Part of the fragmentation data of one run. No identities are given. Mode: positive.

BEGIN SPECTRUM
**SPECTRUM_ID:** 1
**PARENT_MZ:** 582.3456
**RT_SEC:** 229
MZ: 116.069 | ab: 15
MZ: 154.087 | ab: 14
MZ: 183.146 | ab: 13
MZ: 212.148 | ab: 8
MZ: 227.106 | ab: 9
MZ: 229.150 | ab: 25
MZ: 231.122 | ab: 15
MZ: 244.129 | ab: 100
MZ: 245.113 | ab: 12
MZ: 245.132 | ab: 11
MZ: 259.115 | ab: 17
MZ: 326.209 | ab: 9
MZ: 371.223 | ab: 9
MZ: 440.246 | ab: 9
END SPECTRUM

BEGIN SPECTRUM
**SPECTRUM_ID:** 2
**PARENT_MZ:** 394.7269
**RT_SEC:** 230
MZ: 98.060 | ab: 5
MZ: 167.087 | ab: 4
MZ: 194.117 | ab: 13
MZ: 223.105 | ab: 6
MZ: 223.144 | ab: 100
MZ: 224.150 | ab: 11
MZ: 230.152 | ab: 4
MZ: 251.142 | ab: 6
MZ: 269.143 | ab: 10
MZ: 279.092 | ab: 6
MZ: 279.133 | ab: 30
MZ: 329.187 | ab: 4
MZ: 349.147 | ab: 4
MZ: 350.201 | ab: 14
END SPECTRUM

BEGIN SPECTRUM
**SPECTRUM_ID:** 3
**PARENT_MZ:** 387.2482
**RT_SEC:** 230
MZ: 116.055 | ab: 14
MZ: 173.993 | ab: 14
MZ: 175.109 | ab: 15
MZ: 194.127 | ab: 100
MZ: 195.120 | ab: 19
MZ: 198.134 | ab: 14
MZ: 215.143 | ab: 22
MZ: 221.133 | ab: 22
MZ: 229.058 | ab: 16
MZ: 229.154 | ab: 84
MZ: 230.156 | ab: 14
MZ: 255.097 | ab: 15
MZ: 335.205 | ab: 31
MZ: 385.244 | ab: 38
END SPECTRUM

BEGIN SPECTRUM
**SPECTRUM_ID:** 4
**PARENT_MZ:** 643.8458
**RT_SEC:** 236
MZ: 199.110 | ab: 18
MZ: 227.102 | ab: 20
MZ: 229.160 | ab: 22
MZ: 230.118 | ab: 13
MZ: 234.128 | ab: 14
MZ: 241.160 | ab: 21
MZ: 245.120 | ab: 29
MZ: 342.188 | ab: 17
MZ: 344.181 | ab: 100
MZ: 345.185 | ab: 16
MZ: 361.192 | ab: 11
MZ: 455.256 | ab: 16
MZ: 583.332 | ab: 22
MZ: 584.322 | ab: 11
END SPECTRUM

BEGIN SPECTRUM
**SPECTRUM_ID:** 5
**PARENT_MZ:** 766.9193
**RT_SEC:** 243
MZ: 183.148 | ab: 25
MZ: 187.102 | ab: 32
MZ: 229.151 | ab: 86
MZ: 244.130 | ab: 51
MZ: 245.125 | ab: 54
MZ: 310.140 | ab: 25
MZ: 342.172 | ab: 50
MZ: 344.181 | ab: 100
MZ: 365.198 | ab: 30
MZ: 473.265 | ab: 30
MZ: 508.265 | ab: 30
MZ: 583.330 | ab: 49
MZ: 607.334 | ab: 48
MZ: 608.333 | ab: 30
END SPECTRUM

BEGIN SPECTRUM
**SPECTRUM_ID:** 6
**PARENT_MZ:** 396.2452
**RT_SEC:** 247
MZ: 183.150 | ab: 19
MZ: 185.109 | ab: 30
MZ: 185.163 | ab: 20
MZ: 212.119 | ab: 96
MZ: 225.103 | ab: 19
MZ: 229.129 | ab: 31
MZ: 229.154 | ab: 100
MZ: 230.154 | ab: 28
MZ: 251.108 | ab: 14
MZ: 257.086 | ab: 16
MZ: 308.167 | ab: 20
MZ: 325.203 | ab: 13
MZ: 336.187 | ab: 19
MZ: 351.124 | ab: 16
END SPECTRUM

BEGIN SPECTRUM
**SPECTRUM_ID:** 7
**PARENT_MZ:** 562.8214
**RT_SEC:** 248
MZ: 118.089 | ab: 100
MZ: 120.079 | ab: 49
MZ: 136.070 | ab: 33
MZ: 171.151 | ab: 49
MZ: 195.117 | ab: 35
MZ: 199.108 | ab: 56
MZ: 199.145 | ab: 86
MZ: 215.138 | ab: 41
MZ: 229.155 | ab: 65
MZ: 245.121 | ab: 36
MZ: 296.192 | ab: 36
MZ: 344.177 | ab: 92
MZ: 358.211 | ab: 37
MZ: 463.754 | ab: 39
END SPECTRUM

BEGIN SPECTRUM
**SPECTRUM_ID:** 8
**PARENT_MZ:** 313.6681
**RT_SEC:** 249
MZ: 116.071 | ab: 27
MZ: 160.055 | ab: 11
MZ: 170.146 | ab: 5
MZ: 178.060 | ab: 13
MZ: 188.051 | ab: 10
MZ: 200.165 | ab: 10
MZ: 205.073 | ab: 5
MZ: 206.055 | ab: 29
MZ: 211.138 | ab: 6
MZ: 273.132 | ab: 100
MZ: 274.137 | ab: 19
MZ: 295.229 | ab: 6
MZ: 296.209 | ab: 4
MZ: 301.127 | ab: 27
END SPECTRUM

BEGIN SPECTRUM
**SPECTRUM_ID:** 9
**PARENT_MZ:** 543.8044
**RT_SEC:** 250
MZ: 116.073 | ab: 77
MZ: 120.044 | ab: 29
MZ: 147.068 | ab: 29
MZ: 207.113 | ab: 94
MZ: 229.156 | ab: 100
MZ: 233.137 | ab: 69
MZ: 239.089 | ab: 28
MZ: 245.126 | ab: 31
MZ: 249.899 | ab: 30
MZ: 271.163 | ab: 28
MZ: 439.321 | ab: 44
MZ: 500.479 | ab: 29
MZ: 507.308 | ab: 31
MZ: 541.245 | ab: 35
END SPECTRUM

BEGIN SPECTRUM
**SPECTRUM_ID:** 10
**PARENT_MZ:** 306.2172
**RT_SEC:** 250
MZ: 102.077 | ab: 4
MZ: 136.048 | ab: 4
MZ: 165.139 | ab: 15
MZ: 181.125 | ab: 4
MZ: 193.124 | ab: 13
MZ: 194.150 | ab: 6
MZ: 207.929 | ab: 4
MZ: 213.048 | ab: 13
MZ: 228.062 | ab: 5
MZ: 250.219 | ab: 11
MZ: 256.112 | ab: 7
MZ: 278.225 | ab: 7
MZ: 304.167 | ab: 8
MZ: 306.216 | ab: 100
END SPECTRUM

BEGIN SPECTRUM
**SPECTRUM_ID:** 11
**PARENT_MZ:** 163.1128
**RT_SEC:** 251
MZ: 105.034 | ab: 12
MZ: 107.047 | ab: 17
MZ: 135.089 | ab: 19
MZ: 163.114 | ab: 100
END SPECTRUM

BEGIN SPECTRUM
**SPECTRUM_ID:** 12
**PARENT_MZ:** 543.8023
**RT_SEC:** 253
MZ: 116.072 | ab: 59
MZ: 120.067 | ab: 21
MZ: 155.083 | ab: 20
MZ: 169.095 | ab: 20
MZ: 217.129 | ab: 24
MZ: 229.153 | ab: 100
MZ: 230.159 | ab: 44
MZ: 233.143 | ab: 44
MZ: 239.143 | ab: 22
MZ: 244.125 | ab: 23
MZ: 261.137 | ab: 27
MZ: 285.127 | ab: 20
MZ: 297.069 | ab: 23
MZ: 307.072 | ab: 21
END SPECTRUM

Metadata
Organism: Staphylococcus pettenkoferi
Acquired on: maXis
Study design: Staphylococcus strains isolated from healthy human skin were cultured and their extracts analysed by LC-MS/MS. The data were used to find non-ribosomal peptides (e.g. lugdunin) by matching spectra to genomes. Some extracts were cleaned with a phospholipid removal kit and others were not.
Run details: medium: Tryptic Soy Broth; material: bacterial culture supernatant extract; setting: healthy human skin isolate; extract: methanol
Dataset: Staphylococcus healthy skin isolates
